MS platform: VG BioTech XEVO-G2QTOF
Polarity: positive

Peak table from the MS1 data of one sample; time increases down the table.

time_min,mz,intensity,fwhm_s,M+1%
4.91,507.223,1.5e2,4,-
4.91,512.299,1.4e2,2,-
4.91,535.232,1.3e2,4,-
4.92,173.149,3.0e2,3,-
4.92,130.964,2.8e2,7,-
4.92,428.202,2.5e2,2,-
4.92,163.038,1.9e2,4,-
4.92,154.991,1.9e2,7,-
4.92,512.309,1.7e2,4,-
4.92,155.106,1.2e2,13,-
4.92,308.089,1.2e2,2,-
4.92,506.209,1.5e2,2,-
4.92,424.287,1.2e2,2,-
4.93,423.297,2.7e2,1,-
4.93,158.002,2.0e2,6,-
4.93,485.271,1.9e2,4,-
4.93,153.127,1.7e2,5,-
4.93,592.302,1.6e2,3,-
4.93,778.370,1.3e2,2,-
4.93,171.993,1.7e2,6,-
4.93,565.216,1.6e2,1,-
4.94,636.303,2.1e2,4,-
4.94,567.223,2.1e2,4,-
4.94,251.174,1.3e2,3,-
4.94,171.139,1.2e2,3,-
4.96,110.020,3.5e2,3,-
4.96,125.095,2.8e2,7,-
4.97,576.297,2.7e2,4,-
4.97,793.321,1.6e2,3,-
4.97,127.034,1.2e2,4,-
4.98,459.310,2.8e2,6,-
4.98,305.142,2.7e2,3,-
4.98,405.271,2.4e2,8,-
4.98,425.264,2.4e2,4,-
4.98,420.185,2.3e2,4,-
4.98,123.079,1.9e2,4,-
4.98,379.164,1.7e2,4,-
4.98,577.299,1.7e2,3,-
4.99,825.435,3.8e2,3,-
4.99,405.281,3.7e2,4,-
